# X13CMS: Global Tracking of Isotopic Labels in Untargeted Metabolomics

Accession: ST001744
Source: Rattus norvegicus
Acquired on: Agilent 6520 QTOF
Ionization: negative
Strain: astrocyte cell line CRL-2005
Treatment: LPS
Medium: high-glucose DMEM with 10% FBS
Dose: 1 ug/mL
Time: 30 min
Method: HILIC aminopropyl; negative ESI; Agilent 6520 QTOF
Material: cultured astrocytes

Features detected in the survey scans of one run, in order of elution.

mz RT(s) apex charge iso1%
336.858 2416 2.9e3 - -
218.905 2417 2.3e3 - -
195.926 2418 4.7e3 - -
420.008 2419 4.9e3 - -
404.040 2419 2.5e3 - -
97.960 2420 4.9e3 - -
232.881 2421 4.1e3 - -
176.928 2421 3.4e3 - -
134.914 2421 2.3e3 - -
138.983 2423 4.9e3 - -
188.969 2424 2.9e3 - -
252.913 2425 1.0e4 - -
330.886 2427 2.3e3 - -
274.894 2429 2.4e3 - -
270.925 2430 4.4e3 - -
291.016 2430 3.2e3 - -
195.907 2431 2.7e3 - -
305.039 2431 2.7e3 - -
60.993 2432 4.1e3 - -
190.016 2432 6.2e3 - -
191.019 2432 3.3e3 - -
166.013 2433 6.6e3 - -
417.068 2433 4.9e3 1 31
115.046 2433 2.6e3 - -
275.084 2433 2.6e3 - -
147.022 2434 5.7e3 - -
136.024 2434 3.0e3 - -
193.050 2435 4.2e3 - -
145.094 2436 2.5e3 - -
173.956 2438 4.6e3 - -
56.996 2439 6.8e3 - -
626.189 2439 4.5e3 1 40
116.959 2441 5.4e3 - -
193.052 2443 3.5e3 - -
345.007 2446 2.9e3 - -
328.048 2446 2.7e3 - -
368.034 2450 4.4e3 - -
424.029 2450 2.9e3 - -
351.070 2451 5.9e3 - -
254.969 2451 2.4e3 - -
444.027 2452 3.7e3 - -
255.111 2453 7.4e3 - -
593.147 2457 4.9e3 1 23
100.985 2462 5.4e3 - -
195.905 2462 3.4e3 - -
272.881 2466 5.3e3 - -
116.928 2470 5.9e3 - -
121.029 2473 5.6e3 - -
154.946 2476 5.7e3 - -
61.989 2478 5.6e3 - -
232.922 2478 5.2e3 - -
134.972 2479 6.3e3 - -
179.041 2480 2.6e3 - -
88.988 2486 6.2e3 - -
137.022 2486 3.5e3 - -
236.021 2486 2.8e3 - -
330.895 2490 4.2e3 - -
274.881 2490 3.1e3 - -
352.854 2492 2.5e3 - -
136.961 2493 2.8e3 - -
254.916 2494 5.5e3 - -
196.894 2495 1.0e4 - -
232.903 2500 5.2e3 - -
178.970 2503 1.1e4 - -
294.904 2504 2.5e3 - -
196.902 2505 1.2e4 - -
334.876 2505 3.7e3 - -
330.884 2506 5.3e3 - -
175.946 2506 5.0e3 - -
294.909 2506 2.3e3 - -
254.913 2507 7.3e3 - -
428.851 2507 3.3e3 - -
236.904 2507 2.6e3 - -
532.834 2507 2.6e3 - -
98.972 2508 4.4e3 - -
434.854 2508 3.3e3 - -
510.853 2508 2.6e3 - -
291.028 2509 2.8e3 - -
112.936 2510 6.0e3 - -
336.884 2512 4.3e3 - -
178.883 2512 2.5e3 - -
196.893 2513 9.6e3 - -
198.916 2513 6.0e3 - -
118.950 2518 5.3e3 - -
196.926 2520 7.1e3 - -
214.937 2521 5.9e3 - -
246.990 2527 2.4e3 - -
374.845 2527 2.4e3 - -
274.881 2531 3.1e3 - -
386.029 2531 2.8e3 - -
234.912 2534 9.3e3 - -
191.018 2536 4.4e3 - -
408.875 2536 3.4e3 - -
312.888 2537 9.3e3 1 18
330.896 2537 7.9e3 1 18
390.865 2537 3.1e3 - -
291.028 2537 2.9e3 - -
253.922 2538 2.3e3 - -
88.988 2540 5.7e3 - -
193.046 2540 3.7e3 - -
190.016 2543 5.8e3 - -
112.040 2547 5.9e3 - -
307.074 2552 2.4e3 - -
196.922 2553 3.2e3 - -
136.984 2553 2.4e3 - -
732.097 2553 2.5e3 - -
614.139 2557 9.4e3 1 31
711.109 2557 2.9e3 - -
272.087 2557 2.5e3 - -
115.049 2558 2.6e3 - -
731.095 2559 7.4e3 - -
316.056 2559 3.4e3 - -
710.117 2560 4.1e3 - -
306.565 2560 3.0e3 - -
593.148 2560 2.8e3 - -
649.093 2562 7.5e3 1 29
196.920 2564 2.8e3 - -
671.076 2564 2.3e3 - -
635.120 2566 5.3e3 - -
655.101 2566 5.0e3 1 31
292.892 2567 2.4e3 - -
196.918 2573 2.6e3 - -
195.905 2579 3.3e3 - -
196.921 2580 2.5e3 - -
272.881 2582 5.2e3 1 27
210.925 2588 2.3e3 - -
116.928 2600 4.8e3 - -
194.905 2606 1.2e4 - -
194.935 2606 6.8e3 - -
136.977 2610 2.6e3 - -
362.047 2612 7.6e3 1 14
194.046 2622 2.4e3 - -
136.987 2651 2.4e3 - -
261.069 2669 3.3e3 - -
248.037 2678 2.3e3 - -
194.927 2684 4.3e3 - -
